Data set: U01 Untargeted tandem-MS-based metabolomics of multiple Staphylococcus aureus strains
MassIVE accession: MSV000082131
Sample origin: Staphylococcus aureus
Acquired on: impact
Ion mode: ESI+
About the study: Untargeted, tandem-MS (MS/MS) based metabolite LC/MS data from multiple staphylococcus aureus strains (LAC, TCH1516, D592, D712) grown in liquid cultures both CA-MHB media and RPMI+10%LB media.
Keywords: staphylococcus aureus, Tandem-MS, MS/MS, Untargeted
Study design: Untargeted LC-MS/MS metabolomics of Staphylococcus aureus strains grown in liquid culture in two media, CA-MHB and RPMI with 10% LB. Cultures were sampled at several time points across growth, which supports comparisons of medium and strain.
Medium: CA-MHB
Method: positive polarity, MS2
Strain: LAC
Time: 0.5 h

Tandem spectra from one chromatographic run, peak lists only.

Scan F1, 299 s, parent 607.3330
133.060 5
136.075 16
155.080 13
183.147 24
185.163 20
211.143 9
213.086 17
213.160 14
217.131 15
229.152 10
230.113 100
231.113 11
240.170 5
245.127 14
252.132 14
261.123 6
337.222 36
338.226 7
365.217 17
399.200 9
408.187 5
594.326 5

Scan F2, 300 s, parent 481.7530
120.079 100
121.083 7
143.115 17
169.097 10
171.110 7
199.106 35
201.121 5
217.133 37
218.133 7
219.149 5
223.106 25
227.101 77
228.110 5
229.153 4
245.127 39
246.130 6
268.161 7
298.172 7
326.170 28
374.168 7
445.238 5
471.225 10

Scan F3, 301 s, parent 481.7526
120.079 100
121.082 11
136.074 7
143.115 11
169.135 5
183.147 6
199.108 19
215.140 6
217.132 43
218.137 11
223.105 23
227.101 67
228.104 10
229.155 11
244.127 5
245.126 26
268.164 8
326.168 30
374.168 5
443.227 6
471.221 12
472.229 6

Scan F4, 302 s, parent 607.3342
120.078 12
136.075 20
155.081 16
183.148 36
185.163 27
211.144 18
213.085 30
213.158 14
217.128 23
229.153 19
230.114 100
231.113 10
233.126 13
240.169 10
244.130 14
245.126 16
252.134 10
263.139 14
337.222 35
360.188 15
365.216 25
399.207 9

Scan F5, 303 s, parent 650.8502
136.075 9
155.081 15
173.128 30
183.148 19
201.123 47
211.143 16
212.100 7
213.088 20
217.133 18
229.156 22
230.114 100
231.115 9
244.130 15
245.129 20
252.133 12
263.143 7
300.191 17
337.223 32
365.218 27
399.203 9
594.326 8
609.339 14

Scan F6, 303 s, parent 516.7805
110.070 83
116.068 68
120.079 39
171.074 100
183.148 32
197.125 25
211.142 44
217.127 22
219.080 64
223.156 35
227.102 24
229.153 31
245.114 40
247.071 26
251.147 34
261.135 24
279.139 37
342.184 31
344.127 28
348.200 89
392.229 49
461.287 40

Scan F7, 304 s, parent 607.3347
86.096 17
120.080 21
136.075 46
155.078 23
183.148 38
185.164 19
199.108 24
211.142 26
212.101 26
217.131 29
226.119 29
229.153 64
230.111 100
245.124 28
263.136 21
312.192 17
325.184 18
329.182 18
337.223 43
365.223 19
399.199 17
583.323 37

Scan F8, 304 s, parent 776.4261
169.132 7
197.129 12
215.136 8
229.153 10
230.112 26
244.129 10
245.112 100
246.117 10
296.195 15
331.161 9
342.184 9
355.159 7
397.242 7
455.265 13
496.315 7
583.322 37
584.330 10
626.350 9
707.407 12
708.406 8
725.418 22
726.420 9

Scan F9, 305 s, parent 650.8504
136.075 13
155.081 21
173.128 36
183.147 27
201.122 30
211.144 14
212.100 10
213.091 12
215.137 11
217.135 20
227.102 14
229.154 26
230.114 100
244.129 19
245.126 22
263.136 10
284.121 12
337.222 40
338.223 11
342.179 9
365.217 24
581.342 13

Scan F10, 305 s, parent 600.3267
136.074 56
155.080 55
171.111 22
183.147 66
212.102 57
213.088 21
217.133 59
229.151 26
232.127 23
235.140 39
245.129 40
252.131 33
263.137 33
266.149 22
329.180 100
330.180 20
337.223 68
360.188 18
365.218 65
399.202 19
455.268 17
581.338 19

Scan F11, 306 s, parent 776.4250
169.133 6
197.127 10
230.113 18
245.113 100
246.116 12
296.196 14
298.174 5
331.161 11
342.180 8
355.162 6
395.264 8
397.245 6
455.266 12
472.291 8
496.315 5
583.323 30
584.328 10
608.339 6
626.350 8
707.410 12
725.420 20
726.420 8

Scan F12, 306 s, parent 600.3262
120.080 34
136.074 61
143.115 58
155.078 58
171.112 73
183.148 51
199.107 54
212.102 68
213.088 33
217.132 76
227.101 52
229.117 29
235.141 57
245.128 78
329.181 85
337.223 100
342.181 74
344.180 65
365.217 57
455.264 68
583.325 65
584.326 40

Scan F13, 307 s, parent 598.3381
120.078 28
136.074 32
143.117 54
155.080 32
171.110 48
183.149 44
199.105 44
212.102 64
217.134 60
227.103 76
232.128 26
245.126 61
252.134 28
263.141 27
329.181 83
337.220 70
342.180 67
344.182 62
365.215 55
455.263 40
583.323 100
584.326 34

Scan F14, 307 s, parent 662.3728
120.078 4
169.133 5
197.127 7
199.107 8
229.154 5
230.112 6
245.112 100
246.115 11
296.197 6
297.190 5
298.176 16
342.180 15
355.161 6
369.249 5
397.246 19
398.247 5
455.265 12
496.311 20
497.315 5
555.327 5
583.323 23
584.325 8

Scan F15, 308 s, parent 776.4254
148.058 5
169.132 7
197.127 12
230.112 21
245.112 100
246.116 12
296.196 19
298.174 7
331.160 11
342.180 10
355.160 6
395.266 8
397.243 5
455.264 12
472.291 8
486.268 5
583.324 28
584.327 13
626.350 8
707.412 9
725.419 16
726.423 5

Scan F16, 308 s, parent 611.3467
120.078 7
148.061 6
169.133 14
183.150 4
195.113 4
197.128 27
201.123 6
217.133 7
245.114 100
246.116 13
296.196 24
297.201 4
342.182 17
355.161 7
395.266 11
427.270 6
455.267 17
472.290 6
492.322 7
555.331 6
583.326 20
584.329 6

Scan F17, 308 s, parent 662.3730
169.132 6
197.128 9
199.107 6
229.153 7
245.112 100
246.116 10
296.196 8
297.186 5
298.175 16
342.181 14
355.162 7
369.248 7
397.245 22
398.247 5
455.265 12
472.291 6
496.315 18
497.316 5
555.332 5
583.324 20
584.327 6
593.363 5

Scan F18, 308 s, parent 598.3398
136.075 47
143.115 50
155.080 60
169.132 37
171.113 51
183.149 59
199.108 68
212.104 69
217.133 87
227.103 59
229.116 35
229.153 46
232.128 39
235.147 45
245.122 64
329.182 68
337.223 100
342.185 34
344.183 61
365.219 71
455.267 55
583.328 60

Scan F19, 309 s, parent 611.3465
120.079 11
169.131 18
195.111 8
197.127 45
201.123 8
217.131 13
242.148 6
245.112 100
246.117 16
296.196 30
342.180 26
343.182 7
358.210 7
393.251 6
395.262 15
427.267 11
455.263 21
472.291 7
492.318 6
555.328 8
583.320 24
584.326 9

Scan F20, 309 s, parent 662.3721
169.133 12
185.164 8
197.127 10
199.107 9
217.130 7
229.154 20
230.112 7
244.129 7
245.112 100
246.114 16
296.195 6
298.173 17
342.178 13
355.157 6
369.246 6
397.242 20
427.268 7
455.263 13
476.257 8
496.314 16
583.323 24
584.323 9

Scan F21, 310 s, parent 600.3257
120.079 34
136.074 63
155.079 79
171.110 32
183.148 81
211.141 44
212.100 53
213.085 35
217.133 74
227.103 45
229.151 73
235.142 48
245.111 100
263.137 51
329.180 70
330.168 37
337.220 96
342.178 42
365.217 81
455.261 31
512.288 40
583.325 42

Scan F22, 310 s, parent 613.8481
120.078 10
169.132 17
183.147 11
195.110 9
197.127 35
198.128 7
201.122 14
211.142 8
212.101 11
217.133 13
227.102 10
229.153 9
245.113 100
246.118 13
296.195 24
342.181 25
395.263 12
427.269 9
455.265 17
472.292 7
583.322 26
584.329 11

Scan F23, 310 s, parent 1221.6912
197.129 6
245.114 6
296.196 13
342.184 4
344.179 4
395.259 10
428.210 10
455.263 11
492.327 6
583.321 34
584.331 8
736.436 5
781.460 7
827.428 57
828.437 25
829.444 11
849.526 9
926.497 9
977.580 17
978.588 11
1025.571 9
1221.693 100

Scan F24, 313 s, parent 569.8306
120.078 16
171.149 15
183.148 15
185.163 36
195.112 10
197.125 10
199.106 25
211.142 10
213.159 39
217.132 38
227.100 25
229.152 14
244.126 19
245.112 100
246.114 9
342.180 49
358.202 23
427.271 16
455.262 34
456.269 14
472.290 26
555.327 14

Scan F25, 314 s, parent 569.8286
120.078 42
126.053 16
167.115 14
171.147 26
185.162 41
195.110 25
199.105 31
211.142 22
213.157 25
217.132 29
227.099 36
229.152 28
243.132 16
244.128 15
245.114 100
342.179 59
358.206 28
427.269 22
455.264 46
456.269 16
472.290 25
555.331 20

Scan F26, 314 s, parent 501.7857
120.078 11
127.085 10
136.074 33
155.079 28
183.147 20
185.162 38
211.144 15
213.157 24
217.131 38
223.152 9
229.153 100
230.157 13
233.126 11
245.127 26
251.148 7
261.122 15
286.176 20
376.220 7
383.226 28
384.226 7
399.204 13
408.190 7

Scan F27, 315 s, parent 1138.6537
229.152 9
230.115 10
342.185 10
455.267 11
486.256 10
583.324 41
584.325 15
653.396 11
730.419 8
766.488 9
781.458 34
782.463 17
827.431 47
828.434 17
829.432 11
894.553 21
910.538 10
926.494 8
927.492 9
940.516 65
941.521 27
1138.653 100

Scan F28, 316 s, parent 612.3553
120.079 16
171.147 73
197.126 13
199.106 43
199.143 100
217.132 20
227.101 54
229.117 24
245.124 31
247.126 10
298.209 11
342.180 45
344.179 71
358.212 12
427.269 24
455.263 43
456.265 15
472.290 19
486.268 14
555.327 17
583.321 70
584.326 23

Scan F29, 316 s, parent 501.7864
120.078 12
127.085 12
136.073 42
155.080 36
183.147 21
185.163 52
186.167 9
213.157 22
217.132 55
218.134 8
229.153 100
230.157 13
233.129 15
245.125 29
252.132 9
261.123 15
268.166 9
286.174 26
302.152 7
383.228 25
384.232 7
399.200 16

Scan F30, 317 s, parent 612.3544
120.079 21
171.147 74
195.112 13
197.127 16
199.106 40
199.143 100
217.132 23
227.101 61
229.116 28
245.126 38
342.180 47
344.180 76
345.183 13
358.211 14
427.269 21
455.263 40
456.268 12
472.290 22
486.269 13
555.329 16
583.322 69
584.325 24

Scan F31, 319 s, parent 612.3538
120.078 25
169.133 18
171.148 82
197.127 17
199.106 66
199.143 100
200.146 22
217.132 34
227.102 76
229.117 36
229.155 19
245.125 46
247.127 17
342.179 54
344.179 81
427.268 27
455.264 67
472.294 18
486.270 19
555.332 19
583.320 81
584.321 31

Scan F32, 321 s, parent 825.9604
197.127 15
199.106 19
227.101 41
229.117 14
230.112 35
245.126 9
296.195 26
331.159 22
342.179 10
344.179 100
345.183 20
395.264 14
397.241 9
430.228 9
455.264 18
583.322 49
584.326 19
626.348 17
707.405 23
708.405 11
725.417 42
726.420 19

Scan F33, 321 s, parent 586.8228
120.078 43
166.084 21
171.150 32
183.148 41
195.110 33
199.106 71
211.146 21
217.134 52
227.105 47
229.152 27
230.112 22
245.119 50
342.180 37
343.181 21
358.210 24
392.181 54
455.267 46
472.294 37
486.273 22
555.330 24
583.322 100
584.322 29

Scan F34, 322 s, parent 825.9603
197.127 19
199.106 19
227.101 40
229.118 15
230.113 30
296.196 28
331.159 18
342.181 13
344.180 100
345.183 18
395.264 14
397.243 11
455.263 17
555.330 9
583.322 53
584.325 18
608.338 11
626.350 18
707.407 23
708.405 12
725.418 46
726.420 17

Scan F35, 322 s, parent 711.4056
197.128 12
199.107 40
227.101 55
228.103 9
229.117 22
230.115 8
247.129 10
296.196 8
298.177 26
326.171 9
342.181 16
344.181 100
345.181 21
369.249 8
397.243 31
398.248 8
455.264 18
472.290 8
496.312 29
497.314 11
583.324 37
584.328 13

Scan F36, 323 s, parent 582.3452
120.079 8
127.085 11
130.047 7
147.075 22
155.081 18
169.132 6
183.148 28
184.154 6
211.143 34
217.133 11
227.100 10
229.153 22
231.122 11
244.128 100
245.128 18
259.117 6
263.139 10
284.136 10
310.212 16
311.212 7
342.180 6
360.188 12

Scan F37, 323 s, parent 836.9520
169.133 12
197.127 20
199.105 21
227.102 34
229.117 15
230.112 46
244.128 26
296.194 22
298.174 10
331.158 26
344.180 100
345.183 15
395.263 12
455.264 13
496.309 10
583.325 35
584.329 16
626.350 16
707.407 17
725.419 39
726.419 17
821.415 13

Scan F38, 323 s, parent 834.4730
197.127 16
199.107 24
227.100 36
229.116 14
230.113 51
244.129 15
245.124 11
296.195 21
298.174 11
331.160 24
344.181 100
345.185 18
395.263 15
454.228 11
455.265 14
496.313 11
583.321 53
584.320 12
626.349 20
707.406 23
725.420 46
726.422 22

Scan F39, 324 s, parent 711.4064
197.129 12
199.108 44
227.102 61
229.118 23
245.126 8
247.128 10
296.198 11
298.177 28
326.171 8
342.182 17
344.182 100
345.185 19
369.251 8
397.245 37
398.248 7
427.270 7
455.266 19
472.293 8
496.314 33
497.318 11
583.325 40
584.328 14

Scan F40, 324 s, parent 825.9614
197.127 15
199.107 24
227.102 40
229.118 14
230.114 32
296.196 30
298.175 9
331.162 21
342.182 17
344.182 100
345.185 22
395.266 12
455.266 18
472.294 10
496.312 12
583.325 52
584.327 16
626.351 20
707.412 24
708.410 11
725.422 44
726.423 16

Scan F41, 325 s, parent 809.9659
126.052 2
169.132 3
195.113 4
197.128 4
200.137 6
215.139 3
228.134 3
229.155 4
263.139 37
264.142 7
308.197 3
325.185 2
360.192 100
361.195 21
362.197 3
409.249 4
459.263 3
537.300 2
620.338 2
638.351 7
639.360 3

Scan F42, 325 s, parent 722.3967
169.132 11
171.111 14
197.129 24
199.107 45
227.102 47
229.118 16
229.154 13
296.197 16
298.174 55
299.176 10
342.181 12
344.180 100
345.184 20
369.247 12
397.244 41
398.248 13
455.267 13
496.312 39
497.317 13
583.322 32
584.328 16
722.395 13

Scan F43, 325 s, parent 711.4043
197.128 9
199.108 46
227.102 57
228.104 8
229.118 22
245.125 9
247.127 12
296.196 12
298.176 26
342.181 21
344.181 100
345.185 19
397.245 35
398.250 9
427.274 7
454.231 7
455.265 17
468.321 8
496.312 32
497.318 9
583.324 38
584.327 13

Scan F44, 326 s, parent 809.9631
195.112 4
200.139 5
215.137 2
228.132 4
229.153 4
244.128 3
263.138 40
264.141 5
325.186 2
360.190 100
361.194 24
362.195 2
409.243 3
459.260 2
537.300 3
620.338 2
638.348 6
639.358 4

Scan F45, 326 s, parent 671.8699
169.132 46
197.127 100
199.107 28
217.129 9
227.101 56
229.117 22
229.154 14
296.195 81
297.198 16
326.169 10
342.181 18
344.180 91
345.182 26
367.267 12
395.266 24
427.266 9
455.264 25
456.270 9
555.329 8
583.325 29
584.327 14
671.866 11

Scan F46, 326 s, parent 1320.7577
197.128 4
296.196 7
342.175 3
344.181 3
395.263 6
455.262 5
492.316 6
583.322 19
584.326 6
682.392 3
736.444 3
849.529 8
850.531 5
926.498 47
927.503 29
928.503 6
977.583 19
978.581 8
979.581 4
1025.572 4
1026.575 3
1320.762 100

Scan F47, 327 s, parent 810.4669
126.054 3
169.132 3
183.148 2
195.113 3
197.128 5
200.138 8
215.139 4
228.132 4
229.153 5
244.128 10
263.137 43
264.141 5
308.195 4
360.190 100
361.193 23
362.195 3
409.241 3
537.303 3
620.340 3
638.350 7
639.354 3
791.438 3

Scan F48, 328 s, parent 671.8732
116.069 21
169.131 63
197.128 100
199.106 25
215.136 15
217.133 16
227.102 61
229.119 35
229.153 55
230.109 17
244.131 17
245.130 34
296.195 70
297.199 22
310.077 22
326.166 19
342.174 26
344.180 95
345.185 15
395.264 28
455.267 33
583.317 49

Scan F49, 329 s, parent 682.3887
169.132 11
173.129 11
183.147 14
197.126 17
215.137 11
226.115 22
229.152 26
230.111 9
263.137 65
264.140 18
296.194 11
340.161 18
360.190 100
361.197 25
391.229 9
425.252 13
453.246 16
454.241 13
620.339 13
635.352 12
638.355 14
653.362 12

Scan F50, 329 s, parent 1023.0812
126.053 2
197.128 2
226.120 3
229.156 3
263.138 21
264.142 3
340.162 6
360.190 100
361.193 21
362.198 5
425.249 3
453.243 6
454.251 2
459.257 5
625.369 2
635.353 3
636.335 3
638.353 4
653.362 13
654.362 5
933.543 3
934.538 2

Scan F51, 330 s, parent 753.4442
183.145 9
195.111 5
211.144 10
215.137 12
217.132 6
229.152 33
230.112 6
230.158 6
233.129 4
244.131 5
245.118 5
263.139 45
264.141 7
316.148 4
360.191 100
361.192 18
383.228 12
594.326 5
622.019 5
638.353 8
733.424 5
751.438 7

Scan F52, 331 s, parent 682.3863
169.130 12
173.127 12
183.151 9
197.126 21
226.115 24
229.152 16
230.111 15
244.130 11
263.137 69
264.140 14
296.199 15
340.163 36
344.179 12
360.190 100
361.193 25
391.232 12
409.244 11
425.249 10
453.244 35
454.243 10
583.331 9
653.366 12

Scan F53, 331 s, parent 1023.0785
226.116 3
263.137 21
264.140 3
340.159 5
360.190 100
361.194 21
362.196 3
425.249 2
453.247 6
459.256 5
635.349 6
636.348 3
638.352 3
653.362 13
654.366 4
933.540 2
934.539 2

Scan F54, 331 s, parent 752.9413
183.146 6
197.129 8
199.107 6
211.140 7
215.136 8
229.152 31
230.114 8
244.125 11
245.114 13
261.120 7
263.139 75
264.144 10
360.191 100
361.197 22
383.223 13
537.307 8
622.019 7
638.355 11
733.430 8
750.383 6
750.862 8
751.436 6

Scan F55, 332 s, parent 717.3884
169.133 26
217.133 7
229.152 10
245.114 100
246.117 13
292.132 7
310.139 18
342.182 11
344.184 8
381.214 24
409.207 45
410.214 9
427.269 7
455.266 19
480.280 11
486.272 7
508.275 24
509.276 10
555.327 8
583.322 44
584.324 15
607.349 8

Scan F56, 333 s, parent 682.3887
120.078 10
169.134 19
173.129 13
197.126 24
215.140 11
226.119 23
227.104 17
229.153 24
245.116 12
263.139 64
296.196 23
340.160 32
344.174 10
360.192 100
361.192 21
425.249 10
453.243 22
537.299 12
620.331 13
622.031 10
638.346 12
653.362 12

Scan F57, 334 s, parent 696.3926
86.095 6
120.079 8
197.128 7
200.138 43
201.141 5
217.131 9
228.134 14
229.148 6
245.112 100
246.115 15
314.189 6
342.181 28
355.162 6
427.270 7
455.264 18
472.286 10
537.302 7
555.326 7
583.325 30
584.327 12
620.347 6
638.351 16

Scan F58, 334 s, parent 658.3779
169.133 8
183.151 14
195.110 8
199.107 11
209.092 9
211.142 9
217.134 15
227.104 20
229.155 9
245.113 100
246.117 12
342.183 23
344.181 12
355.161 8
409.244 8
427.269 9
455.270 25
472.288 10
537.302 12
583.324 41
584.329 13
638.352 10

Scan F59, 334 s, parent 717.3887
169.133 20
197.126 13
200.136 13
227.104 13
229.152 46
244.128 20
245.113 100
263.135 15
310.142 15
326.206 15
342.183 18
343.185 11
344.183 15
381.214 26
409.208 23
455.268 20
480.282 13
508.276 26
555.324 11
583.326 37
584.341 11
607.343 11

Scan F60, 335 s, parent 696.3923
120.079 9
155.116 8
195.111 10
197.129 6
200.138 52
217.133 10
228.133 14
245.113 100
246.116 10
308.196 6
342.180 23
355.161 5
409.247 6
427.270 9
455.263 17
456.267 6
472.292 8
486.270 6
583.323 34
584.325 12
620.341 6
638.351 15

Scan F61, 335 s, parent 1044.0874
200.138 3
245.112 100
246.115 12
308.197 4
342.180 7
355.158 6
356.149 3
373.171 6
455.264 9
472.290 5
486.270 3
555.327 3
583.323 34
584.326 11
638.352 6
827.430 42
828.434 21
829.431 5
865.479 6
926.499 4
1032.613 7
1033.615 4

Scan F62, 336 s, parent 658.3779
101.070 7
183.148 10
195.111 13
197.127 16
211.143 13
217.132 20
245.112 100
246.118 11
296.196 9
314.188 7
342.181 29
343.184 10
355.161 8
358.212 11
409.247 8
427.270 12
455.262 24
472.291 11
486.272 8
583.325 30
620.337 7
638.350 13

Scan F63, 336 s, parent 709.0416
141.102 11
155.114 14
183.112 15
183.148 33
200.138 100
201.141 9
211.141 23
217.132 7
227.101 7
228.135 11
229.155 17
230.113 10
245.111 23
308.195 8
344.179 8
600.640 7
632.996 41
633.334 41
633.663 21
634.004 11
634.328 6
638.345 9
